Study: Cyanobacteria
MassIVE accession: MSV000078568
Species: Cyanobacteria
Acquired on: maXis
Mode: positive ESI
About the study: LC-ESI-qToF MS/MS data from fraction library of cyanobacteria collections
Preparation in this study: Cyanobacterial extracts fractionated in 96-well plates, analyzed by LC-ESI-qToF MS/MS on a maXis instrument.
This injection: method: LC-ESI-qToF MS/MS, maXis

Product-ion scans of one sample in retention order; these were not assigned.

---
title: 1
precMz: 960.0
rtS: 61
mzs: [736.7, 769.7, 805.4, 813.7, 960.0, 960.1]
intensities: [6, 7, 8, 5, 100, 7]

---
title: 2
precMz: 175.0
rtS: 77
mzs: [90.5, 91.0, 98.0, 99.5, 107.0, 107.5, 108.5, 109.0, 116.0, 125.0, 137.0, 138.5, 139.0, 146.0, 146.5, 147.0, 157.0, 175.0]
intensities: [22, 14, 71, 21, 97, 15, 41, 15, 100, 17, 43, 23, 11, 72, 13, 10, 20, 16]

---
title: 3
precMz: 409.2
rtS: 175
mzs: [104.9, 121.1, 124.1, 176.1, 277.1, 278.1, 301.2, 307.2, 343.5, 353.1, 354.7, 375.2, 377.2, 388.3, 406.7, 407.2, 409.1, 409.2]
intensities: [11, 12, 14, 12, 38, 21, 13, 12, 12, 12, 13, 25, 13, 12, 16, 30, 12, 100]

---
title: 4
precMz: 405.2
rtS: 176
mzs: [140.1, 151.0, 152.0, 153.1, 207.1, 263.1, 339.2, 371.1, 371.1, 371.5, 373.2, 373.2, 386.2, 387.2, 388.2, 403.2, 405.1, 405.2]
intensities: [9, 9, 14, 9, 13, 13, 10, 11, 12, 10, 28, 16, 14, 22, 11, 41, 14, 100]

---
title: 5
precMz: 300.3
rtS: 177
mzs: [81.1, 140.1, 147.1, 196.1, 197.1, 202.0, 209.1, 210.1, 210.1, 220.1, 221.1, 235.2, 248.1, 284.2, 285.1, 300.1, 300.2, 300.3]
intensities: [3, 11, 3, 5, 3, 3, 3, 3, 3, 4, 3, 3, 3, 3, 5, 5, 4, 100]

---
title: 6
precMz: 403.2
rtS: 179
mzs: [149.6, 173.1, 207.1, 219.0, 245.1, 264.1, 353.1, 354.1, 367.2, 368.2, 369.2, 370.1, 371.2, 373.2, 383.1, 387.2, 401.2, 403.2]
intensities: [13, 14, 18, 16, 18, 14, 15, 14, 17, 19, 35, 14, 51, 66, 24, 29, 58, 100]

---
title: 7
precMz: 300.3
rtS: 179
mzs: [140.1, 158.1, 163.0, 165.1, 169.1, 190.5, 198.0, 211.1, 217.1, 219.1, 220.1, 257.3, 262.2, 264.2, 282.1, 285.1, 298.3, 300.3]
intensities: [15, 7, 8, 6, 6, 9, 6, 6, 6, 13, 13, 6, 8, 7, 6, 9, 8, 100]

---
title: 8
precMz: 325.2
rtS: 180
mzs: [91.1, 125.1, 132.8, 197.1, 233.2, 234.2, 245.1, 246.9, 247.1, 247.1, 291.1, 293.1, 305.1, 309.1, 323.1, 323.2, 325.1, 325.2]
intensities: [4, 2, 3, 3, 29, 4, 3, 3, 5, 3, 3, 3, 3, 4, 4, 8, 4, 100]

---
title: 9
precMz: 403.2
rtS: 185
mzs: [152.2, 167.1, 220.1, 222.1, 295.1, 297.1, 323.1, 325.2, 367.1, 369.1, 369.2, 371.1, 372.2, 373.2, 374.2, 385.2, 401.2, 403.2]
intensities: [9, 12, 12, 9, 16, 9, 11, 11, 18, 27, 31, 15, 11, 23, 10, 13, 38, 100]

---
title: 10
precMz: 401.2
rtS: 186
mzs: [65.8, 243.1, 245.1, 277.6, 282.1, 284.1, 335.1, 345.1, 351.1, 357.1, 367.2, 369.1, 369.2, 370.2, 371.1, 383.1, 385.2, 401.2]
intensities: [15, 17, 14, 13, 23, 21, 17, 13, 19, 17, 23, 64, 33, 13, 48, 22, 20, 100]

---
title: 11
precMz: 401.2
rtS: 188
mzs: [119.1, 137.1, 243.1, 272.1, 297.1, 309.1, 339.2, 343.1, 352.2, 355.1, 357.2, 367.2, 368.1, 369.1, 370.1, 371.1, 385.2, 401.2]
intensities: [10, 15, 12, 11, 16, 12, 11, 12, 11, 11, 11, 15, 12, 100, 23, 12, 18, 90]

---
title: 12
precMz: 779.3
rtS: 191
mzs: [132.0, 189.0, 215.4, 243.1, 319.1, 339.1, 368.2, 369.1, 370.1, 371.1, 387.2, 401.2, 402.2, 403.2, 404.2, 405.2, 419.2, 519.2]
intensities: [6, 6, 7, 10, 6, 8, 10, 23, 11, 10, 11, 100, 21, 21, 8, 12, 10, 8]

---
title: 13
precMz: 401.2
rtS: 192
mzs: [129.0, 193.1, 204.1, 214.1, 243.1, 282.1, 283.1, 283.1, 297.1, 323.1, 325.1, 367.2, 369.1, 370.1, 383.1, 384.2, 385.2, 401.2]
intensities: [4, 4, 5, 5, 6, 25, 5, 5, 16, 7, 5, 9, 63, 13, 9, 7, 5, 100]

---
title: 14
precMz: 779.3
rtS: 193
mzs: [86.8, 97.6, 228.1, 269.1, 281.1, 343.1, 367.2, 369.1, 370.1, 379.2, 385.2, 387.2, 397.5, 401.2, 402.2, 403.2, 466.3, 472.3]
intensities: [10, 10, 9, 12, 11, 14, 10, 57, 17, 13, 10, 12, 11, 100, 33, 10, 9, 11]

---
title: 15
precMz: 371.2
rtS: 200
mzs: [157.1, 163.1, 163.1, 202.1, 223.1, 254.0, 311.2, 313.1, 314.1, 335.2, 339.2, 340.2, 345.2, 353.2, 355.2, 369.2, 369.2, 371.2]
intensities: [11, 17, 16, 10, 11, 11, 13, 11, 13, 12, 36, 25, 12, 11, 18, 24, 22, 100]

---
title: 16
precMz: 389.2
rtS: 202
mzs: [143.1, 187.0, 226.1, 235.1, 245.1, 285.1, 295.1, 301.1, 329.1, 343.2, 355.2, 357.2, 358.2, 371.2, 373.2, 373.2, 387.2, 389.2]
intensities: [11, 14, 13, 12, 12, 11, 11, 17, 13, 15, 25, 37, 20, 11, 18, 10, 11, 100]

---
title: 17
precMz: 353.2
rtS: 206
mzs: [129.0, 171.1, 181.1, 182.1, 213.6, 260.6, 273.1, 288.1, 295.2, 313.2, 317.2, 324.6, 325.9, 351.2, 351.2, 353.2, 353.2, 353.3]
intensities: [6, 6, 7, 6, 6, 6, 6, 6, 9, 8, 7, 8, 6, 7, 17, 100, 29, 6]

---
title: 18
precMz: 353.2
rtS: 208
mzs: [116.1, 151.1, 165.1, 167.1, 182.9, 205.1, 207.0, 240.1, 241.1, 286.0, 309.1, 348.2, 350.2, 351.1, 351.2, 353.1, 353.2, 353.2]
intensities: [8, 8, 7, 8, 8, 8, 8, 9, 8, 9, 9, 8, 8, 13, 26, 8, 100, 66]

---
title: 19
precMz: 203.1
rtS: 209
mzs: [65.8, 81.0, 109.5, 117.1, 133.0, 142.0, 142.0, 143.1, 149.0, 154.1, 157.1, 160.0, 161.1, 163.0, 166.1, 172.6, 194.1, 203.1]
intensities: [11, 11, 12, 10, 11, 11, 10, 10, 10, 11, 10, 11, 10, 16, 11, 11, 11, 100]

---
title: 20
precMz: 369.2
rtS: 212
mzs: [151.1, 201.1, 249.1, 253.1, 279.1, 282.1, 287.1, 308.2, 317.2, 337.1, 338.1, 339.2, 340.2, 351.2, 352.2, 367.2, 369.2, 369.2]
intensities: [6, 6, 6, 5, 6, 11, 6, 6, 6, 48, 14, 12, 6, 10, 8, 5, 100, 5]

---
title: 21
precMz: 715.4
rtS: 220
mzs: [100.4, 165.1, 171.1, 189.1, 310.6, 335.2, 337.1, 338.1, 339.2, 352.2, 369.2, 370.2, 371.2, 385.1, 425.9, 488.2, 564.8, 694.4]
intensities: [7, 5, 5, 6, 7, 6, 40, 9, 8, 13, 100, 24, 16, 6, 6, 5, 6, 6]

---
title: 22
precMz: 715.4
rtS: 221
mzs: [171.1, 177.1, 182.1, 288.7, 337.1, 338.2, 339.2, 351.2, 365.2, 369.2, 370.2, 371.2, 372.2, 373.2, 387.2, 417.2, 561.3, 712.4]
intensities: [4, 5, 4, 4, 44, 4, 4, 9, 5, 100, 15, 18, 5, 4, 4, 4, 4, 4]

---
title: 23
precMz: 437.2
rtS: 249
mzs: [47.5, 114.0, 116.1, 123.0, 131.1, 142.1, 201.2, 269.7, 299.4, 305.1, 337.2, 389.2, 390.2, 415.1, 431.2, 431.2, 435.2, 437.2]
intensities: [8, 9, 13, 9, 9, 10, 11, 9, 9, 12, 9, 12, 9, 9, 9, 9, 9, 100]

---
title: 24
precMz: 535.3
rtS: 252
mzs: [139.1, 149.1, 208.1, 214.9, 283.1, 289.1, 290.1, 306.1, 343.1, 354.1, 357.2, 401.2, 403.2, 404.2, 501.3, 503.2, 523.2, 535.3]
intensities: [6, 7, 8, 6, 6, 7, 6, 10, 11, 8, 9, 7, 59, 14, 14, 12, 7, 100]

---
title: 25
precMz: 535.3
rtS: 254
mzs: [208.1, 263.1, 275.1, 279.2, 289.1, 290.2, 343.2, 361.2, 398.1, 403.2, 404.2, 405.2, 485.2, 501.2, 502.2, 503.2, 535.3, 535.4]
intensities: [3, 3, 4, 3, 9, 5, 22, 4, 3, 58, 16, 3, 4, 5, 4, 13, 100, 3]

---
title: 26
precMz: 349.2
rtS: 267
mzs: [179.1, 180.1, 219.1, 234.1, 235.1, 243.1, 244.1, 247.1, 249.2, 262.2, 273.2, 303.2, 304.2, 331.2, 332.2, 347.2, 349.2, 349.2]
intensities: [7, 6, 7, 8, 8, 6, 6, 13, 6, 28, 6, 18, 7, 13, 16, 12, 6, 100]

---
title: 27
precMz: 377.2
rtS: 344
mzs: [129.4, 147.1, 166.1, 221.1, 235.1, 237.0, 260.6, 263.1, 289.1, 331.2, 332.2, 345.2, 359.2, 369.2, 375.2, 376.9, 377.2, 377.2]
intensities: [6, 6, 11, 7, 15, 6, 7, 8, 8, 68, 10, 6, 10, 6, 12, 7, 6, 100]

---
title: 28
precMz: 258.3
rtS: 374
mzs: [58.7, 121.1, 145.1, 154.8, 165.1, 179.0, 187.1, 196.9, 207.2, 217.9, 219.1, 227.5, 235.6, 237.0, 238.0, 256.3, 258.1, 258.3]
intensities: [5, 6, 6, 5, 6, 5, 5, 4, 4, 5, 5, 5, 4, 6, 5, 7, 6, 100]

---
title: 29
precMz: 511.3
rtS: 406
mzs: [93.1, 107.1, 117.1, 134.1, 135.0, 159.1, 161.1, 306.1, 341.2, 414.2, 423.3, 424.3, 441.3, 493.3, 508.6, 508.8, 511.3, 511.5]
intensities: [8, 9, 9, 7, 8, 8, 8, 9, 9, 7, 41, 27, 9, 12, 9, 7, 100, 9]

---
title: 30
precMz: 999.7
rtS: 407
mzs: [227.0, 231.0, 330.9, 355.8, 383.3, 423.3, 424.3, 439.4, 507.3, 511.3, 512.3, 513.3, 533.3, 575.3, 583.2, 638.1, 810.7, 999.7]
intensities: [12, 7, 7, 7, 10, 19, 14, 6, 8, 100, 42, 13, 8, 7, 7, 9, 8, 16]

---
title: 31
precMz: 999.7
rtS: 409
mzs: [112.0, 256.1, 263.1, 326.2, 381.3, 397.3, 423.3, 429.2, 503.2, 511.3, 512.3, 513.3, 516.2, 526.3, 700.4, 729.4, 794.4, 847.3]
intensities: [9, 8, 9, 9, 13, 9, 18, 8, 8, 100, 27, 10, 9, 10, 8, 10, 9, 8]

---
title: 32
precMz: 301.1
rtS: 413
mzs: [86.2, 132.0, 143.0, 156.4, 182.6, 205.1, 219.1, 229.1, 229.6, 230.0, 249.2, 257.6, 296.7, 299.1, 299.3, 301.1, 301.2, 301.3]
intensities: [8, 7, 7, 9, 8, 7, 7, 9, 8, 8, 9, 9, 11, 7, 8, 100, 11, 7]

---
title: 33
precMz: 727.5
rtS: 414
mzs: [141.0, 183.1, 229.1, 243.9, 257.1, 306.1, 313.3, 435.2, 439.3, 494.1, 495.3, 641.4, 651.1, 661.3, 724.4, 727.4, 727.5, 727.8]
intensities: [7, 8, 6, 6, 11, 7, 7, 7, 8, 7, 6, 9, 6, 7, 9, 7, 100, 6]

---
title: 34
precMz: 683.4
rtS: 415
mzs: [108.0, 167.0, 201.1, 271.1, 285.2, 331.2, 343.2, 370.2, 371.2, 377.1, 441.3, 475.3, 495.4, 509.8, 525.3, 568.8, 683.4, 683.5]
intensities: [9, 7, 7, 8, 8, 8, 9, 9, 9, 7, 8, 7, 7, 8, 6, 7, 100, 7]

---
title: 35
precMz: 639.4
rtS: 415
mzs: [165.1, 187.2, 243.2, 244.1, 271.1, 301.2, 329.2, 340.7, 375.2, 398.2, 460.2, 485.3, 553.3, 571.3, 616.9, 618.1, 639.3, 639.4]
intensities: [8, 10, 9, 9, 7, 7, 8, 9, 9, 8, 7, 7, 6, 7, 8, 6, 6, 100]

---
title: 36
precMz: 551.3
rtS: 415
mzs: [189.2, 229.1, 229.2, 252.9, 335.2, 341.3, 354.2, 424.3, 475.3, 479.3, 505.3, 509.0, 511.3, 512.3, 513.4, 516.3, 524.8, 551.3]
intensities: [13, 8, 9, 8, 8, 8, 10, 13, 8, 9, 8, 9, 100, 55, 16, 9, 9, 44]

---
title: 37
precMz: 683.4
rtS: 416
mzs: [146.1, 184.1, 195.1, 200.1, 271.2, 385.0, 495.2, 529.3, 542.3, 557.3, 591.2, 597.3, 610.8, 616.7, 650.2, 659.5, 665.5, 683.4]
intensities: [8, 5, 5, 6, 5, 10, 4, 5, 5, 5, 5, 5, 4, 6, 4, 4, 4, 100]

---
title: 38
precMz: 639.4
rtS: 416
mzs: [149.0, 186.1, 271.2, 272.1, 290.7, 347.2, 385.2, 395.2, 397.2, 404.2, 411.1, 419.2, 472.1, 507.2, 570.3, 632.7, 636.4, 639.4]
intensities: [5, 5, 5, 5, 6, 6, 5, 5, 6, 6, 6, 6, 6, 5, 6, 7, 6, 100]

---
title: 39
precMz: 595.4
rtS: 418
mzs: [49.9, 108.0, 123.1, 173.1, 179.1, 198.1, 209.1, 230.1, 243.1, 371.2, 427.6, 457.4, 485.1, 528.3, 551.3, 557.4, 562.4, 595.4]
intensities: [6, 5, 5, 5, 6, 6, 6, 5, 6, 5, 5, 7, 5, 6, 7, 7, 5, 100]

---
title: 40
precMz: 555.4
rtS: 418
mzs: [233.1, 280.0, 309.2, 423.3, 424.3, 442.8, 443.3, 464.3, 465.2, 467.3, 493.3, 511.3, 512.2, 512.3, 513.3, 552.4, 553.4, 555.4]
intensities: [8, 9, 8, 28, 9, 9, 9, 9, 9, 42, 9, 100, 11, 77, 27, 20, 15, 24]

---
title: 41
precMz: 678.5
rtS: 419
mzs: [105.1, 135.1, 164.1, 184.1, 215.1, 219.1, 277.1, 317.1, 341.2, 361.2, 377.2, 409.3, 455.2, 540.3, 632.3, 662.5, 663.5, 678.5]
intensities: [62, 74, 54, 53, 57, 74, 57, 53, 69, 53, 66, 57, 75, 57, 65, 59, 97, 100]

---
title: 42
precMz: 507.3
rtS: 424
mzs: [133.1, 156.1, 189.1, 200.1, 230.1, 303.1, 306.9, 359.2, 373.8, 381.3, 381.4, 382.2, 406.3, 421.2, 423.3, 441.3, 487.3, 507.3]
intensities: [1, 1, 1, 1, 1, 1, 1, 1, 1, 2, 1, 1, 1, 2, 1, 2, 1, 100]

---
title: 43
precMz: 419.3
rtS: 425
mzs: [118.0, 146.1, 153.1, 171.1, 203.2, 220.1, 263.2, 265.1, 275.2, 282.0, 293.1, 316.1, 320.2, 334.2, 419.0, 419.2, 419.3, 419.4]
intensities: [3, 3, 3, 3, 3, 3, 3, 3, 3, 3, 6, 3, 3, 4, 4, 30, 100, 4]

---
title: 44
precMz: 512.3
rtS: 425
mzs: [105.1, 151.1, 161.1, 173.1, 181.1, 189.2, 205.2, 294.7, 313.3, 351.3, 362.9, 383.3, 416.2, 455.3, 509.3, 510.3, 510.3, 512.3]
intensities: [30, 28, 30, 23, 22, 22, 25, 28, 29, 21, 24, 27, 21, 32, 40, 24, 40, 100]

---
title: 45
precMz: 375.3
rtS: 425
mzs: [119.1, 137.1, 139.1, 147.1, 159.0, 237.1, 241.0, 263.1, 275.1, 279.2, 283.1, 319.2, 319.2, 331.7, 368.6, 372.2, 373.1, 375.2]
intensities: [6, 8, 6, 7, 7, 6, 8, 6, 6, 6, 7, 7, 11, 6, 7, 6, 6, 100]

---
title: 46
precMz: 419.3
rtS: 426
mzs: [74.6, 127.0, 149.0, 152.9, 171.1, 219.1, 233.1, 235.1, 265.3, 291.2, 318.4, 333.2, 347.2, 399.3, 417.2, 417.2, 419.2, 419.3]
intensities: [2, 2, 1, 1, 1, 2, 2, 2, 1, 2, 2, 2, 1, 2, 2, 2, 18, 100]

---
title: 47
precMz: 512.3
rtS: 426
mzs: [64.7, 105.1, 149.1, 156.1, 185.1, 202.2, 251.2, 327.2, 343.3, 381.3, 419.8, 423.3, 424.3, 448.3, 455.7, 509.3, 510.3, 512.3]
intensities: [35, 51, 26, 37, 28, 27, 29, 32, 26, 36, 28, 86, 35, 28, 27, 71, 28, 100]

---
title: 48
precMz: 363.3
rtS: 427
mzs: [70.1, 123.1, 135.1, 159.1, 183.1, 185.1, 226.9, 234.1, 249.1, 254.6, 259.2, 265.1, 274.1, 321.7, 327.2, 360.4, 363.2, 363.2]
intensities: [5, 6, 5, 4, 4, 4, 14, 4, 4, 5, 4, 7, 5, 6, 5, 5, 8, 100]

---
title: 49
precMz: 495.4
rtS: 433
mzs: [98.1, 119.1, 121.1, 151.1, 170.1, 193.1, 227.0, 239.2, 318.8, 319.2, 362.9, 395.2, 419.4, 437.3, 492.3, 493.3, 495.3, 495.6]
intensities: [11, 11, 11, 11, 12, 10, 11, 11, 10, 11, 13, 11, 12, 18, 18, 31, 100, 32]

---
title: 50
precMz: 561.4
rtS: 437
mzs: [147.1, 270.3, 279.2, 303.2, 303.2, 309.2, 318.2, 384.3, 442.4, 472.7, 488.3, 491.0, 494.3, 513.4, 524.4, 550.3, 558.4, 561.4]
intensities: [6, 5, 5, 6, 5, 5, 5, 5, 5, 5, 5, 6, 7, 7, 5, 5, 6, 100]

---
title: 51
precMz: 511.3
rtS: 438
mzs: [107.1, 161.1, 270.3, 307.2, 308.5, 378.3, 379.3, 383.3, 393.3, 397.3, 421.3, 447.8, 492.3, 508.3, 508.6, 509.3, 509.6, 511.3]
intensities: [7, 11, 14, 8, 7, 8, 11, 8, 7, 10, 11, 8, 9, 41, 7, 100, 11, 81]

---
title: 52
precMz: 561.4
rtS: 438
mzs: [157.1, 164.1, 177.1, 209.1, 264.4, 273.1, 288.9, 324.2, 343.2, 442.3, 493.3, 495.4, 522.3, 559.4, 561.3, 561.3, 561.4, 561.5]
intensities: [5, 6, 6, 6, 6, 6, 8, 6, 5, 6, 11, 5, 7, 5, 6, 5, 100, 6]

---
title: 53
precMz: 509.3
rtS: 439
mzs: [149.1, 203.2, 270.3, 299.3, 365.3, 379.3, 381.3, 382.3, 397.3, 421.3, 422.3, 423.3, 439.3, 454.3, 491.3, 507.3, 509.3, 509.6]
intensities: [5, 3, 7, 4, 4, 4, 7, 4, 3, 4, 4, 3, 3, 4, 9, 54, 100, 6]

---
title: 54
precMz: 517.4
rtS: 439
mzs: [109.1, 148.4, 157.5, 159.1, 161.1, 163.1, 205.2, 223.2, 226.9, 228.0, 245.1, 349.2, 381.2, 384.3, 454.3, 457.3, 482.3, 517.4]
intensities: [5, 4, 5, 4, 4, 4, 4, 4, 6, 4, 4, 3, 4, 7, 5, 6, 5, 100]

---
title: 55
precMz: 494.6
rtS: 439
mzs: [133.1, 135.1, 161.1, 165.1, 168.1, 195.1, 231.2, 242.3, 243.3, 313.3, 315.2, 345.1, 395.3, 437.3, 454.4, 492.0, 494.3, 494.6]
intensities: [4, 4, 4, 4, 4, 4, 4, 4, 4, 4, 4, 4, 4, 6, 4, 4, 16, 100]

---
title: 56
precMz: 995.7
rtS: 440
mzs: [125.1, 187.1, 243.2, 264.1, 313.3, 365.2, 383.3, 411.2, 465.3, 471.4, 509.3, 510.3, 511.3, 531.4, 553.3, 553.4, 721.5, 995.7]
intensities: [9, 13, 9, 11, 15, 11, 23, 10, 13, 10, 100, 30, 31, 10, 20, 13, 11, 10]

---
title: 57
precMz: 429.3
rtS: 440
mzs: [127.0, 203.1, 227.0, 232.1, 242.2, 248.8, 258.3, 282.2, 291.2, 297.2, 311.3, 338.4, 369.2, 395.3, 407.3, 413.3, 427.3, 429.3]
intensities: [4, 4, 4, 5, 4, 5, 4, 5, 4, 4, 4, 4, 4, 4, 4, 4, 4, 100]

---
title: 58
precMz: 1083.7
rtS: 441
mzs: [363.3, 422.3, 423.3, 465.3, 466.3, 467.3, 483.3, 535.3, 553.3, 554.4, 555.4]
intensities: [3, 3, 2, 39, 23, 5, 3, 2, 100, 32, 8]

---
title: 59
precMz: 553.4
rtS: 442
mzs: [363.3, 381.2, 383.3, 384.3, 422.3, 436.3, 451.3, 452.3, 465.3, 466.3, 467.3, 483.3, 498.3, 509.3, 535.3, 551.4, 553.4]
intensities: [3, 2, 4, 2, 2, 3, 3, 2, 100, 35, 6, 5, 2, 2, 5, 3, 76]

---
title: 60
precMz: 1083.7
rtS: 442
mzs: [363.3, 383.3, 421.3, 423.3, 436.3, 452.3, 465.3, 466.3, 467.3, 483.3, 499.3, 535.3, 537.4, 538.4, 551.3, 553.4, 554.4, 555.4]
intensities: [3, 3, 2, 3, 3, 3, 40, 27, 7, 3, 2, 3, 3, 2, 3, 100, 51, 14]

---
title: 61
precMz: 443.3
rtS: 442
mzs: [119.1, 121.1, 145.1, 161.1, 163.1, 173.1, 187.2, 201.2, 219.2, 231.2, 347.3, 365.3, 366.3, 383.3, 384.3, 425.3, 426.3, 443.3]
intensities: [23, 25, 24, 64, 26, 21, 26, 24, 22, 21, 46, 77, 33, 100, 45, 85, 40, 37]

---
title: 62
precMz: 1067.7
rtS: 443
mzs: [422.3, 423.3, 465.3, 466.3, 467.3, 509.3, 531.3, 537.1, 537.2, 537.4, 538.4, 539.4, 551.3, 553.4, 554.4, 555.3, 577.3, 578.3]
intensities: [4, 3, 15, 8, 3, 5, 2, 2, 2, 100, 34, 11, 2, 33, 17, 4, 5, 3]

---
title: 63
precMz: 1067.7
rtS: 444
mzs: [465.3, 466.3, 531.3, 535.3, 536.3, 537.4, 538.4, 539.4, 553.3, 554.4, 577.3]
intensities: [11, 8, 3, 4, 2, 100, 35, 6, 29, 9, 2]

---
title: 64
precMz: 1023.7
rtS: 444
mzs: [363.3, 465.3, 466.3, 467.3, 491.3, 493.3, 495.3, 509.3, 510.3, 511.3, 535.3, 537.4, 538.4, 539.4, 553.3, 554.4, 555.4, 1021.7]
intensities: [2, 20, 7, 3, 5, 6, 3, 15, 6, 4, 3, 100, 28, 6, 22, 12, 3, 7]

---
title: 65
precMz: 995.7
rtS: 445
mzs: [177.1, 378.2, 379.3, 380.3, 381.3, 383.3, 397.3, 421.3, 422.3, 439.3, 493.3, 509.3, 510.3, 511.3, 537.4, 752.5, 753.0, 995.7]
intensities: [2, 4, 11, 4, 3, 2, 3, 7, 2, 2, 3, 100, 35, 6, 3, 3, 3, 9]

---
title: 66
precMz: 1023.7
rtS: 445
mzs: [421.3, 422.3, 465.3, 466.3, 467.3, 491.3, 493.3, 509.3, 510.3, 511.3, 535.3, 536.3, 537.4, 538.4, 539.4, 553.3, 554.4, 555.4]
intensities: [4, 4, 16, 10, 4, 13, 6, 21, 9, 5, 11, 4, 100, 33, 9, 34, 13, 4]

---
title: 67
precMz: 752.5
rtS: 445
mzs: [133.1, 283.0, 363.3, 397.3, 421.3, 439.3, 480.4, 509.1, 509.3, 509.8, 510.3, 511.3, 512.3, 521.3, 537.4, 709.4, 711.4, 752.5]
intensities: [4, 4, 5, 5, 7, 4, 4, 5, 100, 8, 35, 6, 5, 4, 7, 6, 4, 14]

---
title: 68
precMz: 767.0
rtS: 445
mzs: [107.8, 294.9, 379.3, 397.3, 465.3, 467.3, 491.3, 493.3, 509.3, 510.3, 511.3, 535.3, 537.4, 538.4, 539.3, 539.4, 553.4, 763.4]
intensities: [11, 12, 14, 20, 33, 15, 22, 34, 100, 56, 11, 12, 91, 30, 20, 13, 55, 11]

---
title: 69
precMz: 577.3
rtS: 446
mzs: [173.1, 271.1, 379.3, 380.3, 397.3, 421.3, 509.3, 510.3, 511.3, 531.3, 532.3, 533.3, 574.4, 575.2, 575.4, 575.5, 577.3, 577.4]
intensities: [6, 7, 8, 7, 7, 21, 39, 13, 8, 68, 18, 12, 9, 8, 100, 6, 7, 14]

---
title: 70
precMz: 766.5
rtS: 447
mzs: [284.3, 313.2, 345.2, 363.3, 381.3, 466.3, 491.3, 493.3, 495.3, 496.3, 509.3, 510.3, 531.3, 532.3, 537.4, 538.4, 553.3, 554.3]
intensities: [12, 13, 9, 9, 16, 11, 13, 25, 38, 12, 100, 47, 19, 11, 58, 19, 60, 17]

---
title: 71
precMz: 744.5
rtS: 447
mzs: [217.2, 378.3, 379.3, 380.3, 381.3, 421.3, 422.3, 491.3, 492.3, 493.3, 494.3, 495.3, 496.3, 507.3, 509.3, 510.3, 511.3, 553.3]
intensities: [7, 10, 10, 7, 7, 12, 6, 16, 11, 24, 7, 20, 14, 6, 100, 46, 6, 7]

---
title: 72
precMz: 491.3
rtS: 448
mzs: [109.1, 157.1, 159.1, 165.1, 181.1, 184.1, 201.2, 223.2, 227.2, 270.3, 318.2, 326.3, 436.7, 454.3, 488.4, 489.4, 489.8, 491.3]
intensities: [6, 10, 6, 7, 6, 7, 6, 6, 6, 12, 7, 7, 8, 6, 27, 9, 7, 100]

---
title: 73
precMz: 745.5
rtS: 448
mzs: [163.1, 313.2, 372.2, 379.3, 397.3, 421.3, 454.3, 491.3, 492.3, 493.3, 494.3, 495.3, 496.3, 503.3, 509.3, 510.3, 511.3, 537.4]
intensities: [6, 10, 6, 6, 6, 13, 6, 19, 7, 7, 5, 16, 11, 6, 100, 62, 12, 6]

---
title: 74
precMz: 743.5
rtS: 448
mzs: [379.3, 381.3, 422.3, 457.9, 486.3, 491.3, 492.3, 493.3, 494.3, 495.3, 496.3, 501.3, 501.8, 509.3, 509.8, 510.3, 741.5, 743.5]
intensities: [12, 7, 12, 6, 6, 25, 10, 15, 7, 9, 10, 9, 13, 100, 9, 25, 7, 6]
